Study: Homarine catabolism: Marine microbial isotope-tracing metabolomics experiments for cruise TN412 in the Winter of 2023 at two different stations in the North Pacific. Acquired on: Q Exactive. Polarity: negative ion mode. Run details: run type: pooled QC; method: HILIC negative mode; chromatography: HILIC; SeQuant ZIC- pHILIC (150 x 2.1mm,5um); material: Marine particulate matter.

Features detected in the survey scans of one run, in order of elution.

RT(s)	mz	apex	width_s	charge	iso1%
98	272.019	7.8e4	10	-	-
98	165.040	5.8e4	10	-	-
98	288.998	5.7e4	4	-	-
98	212.018	5.7e4	75	-	-
98	114.935	5.0e4	14	-	-
98	473.283	4.9e4	24	-	-
99	61.017	3.4e5	15	-	-
99	165.091	1.7e5	7	-	-
99	309.207	1.1e5	19	-	-
100	61.115	1.6e5	57	-	-
100	199.043	8.0e4	6	-	-
100	61.027	7.8e4	12	-	-
100	215.010	6.1e4	28	-	-
100	199.134	5.8e4	14	-	-
100	601.802	5.5e4	23	-	-
100	353.234	4.9e4	6	-	-
100	115.039	4.9e4	29	-	-
100	84.950	4.8e4	4	-	-
100	239.105	4.7e4	9	-	-
100	313.145	4.3e4	7	-	-
101	363.182	8.0e4	16	-	-
101	199.098	7.1e4	6	-	-
101	206.559	7.0e4	6	-	-
101	158.072	5.2e4	11	-	-
101	417.976	4.9e4	9	-	-
102	177.091	2.3e5	7	-	-
102	89.042	1.2e5	11	-	-
102	351.218	1.2e5	17	-	-
102	279.124	5.4e4	6	-	-
103	771.743	6.3e4	24	-	-
103	365.197	6.3e4	27	-	-
103	378.874	4.7e4	17	-	-
103	483.948	4.7e4	6	-	-
104	271.086	5.7e4	4	-	-
105	319.140	2.9e5	10	1	18
105	119.049	6.6e4	9	-	-
105	84.027	4.7e4	11	-	-
106	173.023	6.6e4	4	-	-
107	151.039	6.2e4	17	-	-
108	179.034	1.2e5	5	-	-
108	442.853	7.4e4	28	-	-
108	71.013	4.9e4	16	-	-
109	93.008	1.0e5	12	-	-
109	277.156	6.7e4	10	-	-
109	160.084	6.0e4	7	-	-
109	279.161	4.7e4	4	-	-
109	214.969	1.6e5	7	-	-
109	216.965	6.8e4	5	-	-
109	652.790	4.7e4	24	-	-
110	61.004	4.9e4	12	-	-
110	163.076	4.7e4	17	-	-
110	381.192	4.5e4	9	-	-
111	139.076	6.2e4	6	-	-
111	185.118	4.3e4	6	-	-
112	159.007	7.9e4	8	-	-
112	183.102	5.3e4	9	-	-
113	197.082	7.3e4	10	-	-
114	243.172	9.1e4	12	-	-
114	165.091	5.3e4	9	-	-
114	146.054	4.7e4	18	-	-
115	185.976	5.1e4	5	-	-
116	129.091	3.6e5	6	-	-
116	95.024	2.3e5	9	-	-
116	214.081	1.5e5	8	-	-
116	76.987	9.6e4	16	-	-
116	158.046	8.0e4	7	-	-
116	79.029	5.6e4	16	-	-
116	188.057	5.3e4	10	-	-
116	134.059	5.1e4	19	-	-
116	147.030	5.0e4	7	-	-
116	76.003	4.4e4	14	-	-
117	123.067	8.0e4	16	-	-
117	348.888	5.5e4	18	-	-
117	184.007	4.9e4	15	-	-
118	242.176	2.2e5	9	-	-
118	171.102	2.0e5	20	-	-
118	145.086	1.0e5	5	-	-
118	135.044	7.4e4	7	-	-
119	213.964	8.1e4	5	-	-
119	181.087	6.7e4	8	-	-
119	173.118	5.0e4	8	-	-
120	112.985	9.6e4	7	-	-
120	61.027	7.7e4	18	-	-
120	613.800	5.2e4	7	-	-
120	239.140	4.6e4	5	-	-
120	238.128	4.3e4	5	-	-
121	227.002	4.4e4	5	-	-
121	227.092	1.0e5	10	-	-
122	61.017	4.3e5	5	-	-
123	137.035	1.1e5	23	-	-
123	143.035	5.6e4	18	-	-
124	124.051	2.7e5	29	-	-
124	61.017	2.4e5	7	-	-
124	69.008	1.6e5	12	-	-
124	99.019	1.4e5	6	-	-
124	84.027	9.2e4	7	-	-
124	94.040	8.9e4	6	-	-
124	123.019	5.9e4	53	-	-
125	300.182	1.4e5	8	-	-
125	184.007	6.2e4	12	-	-
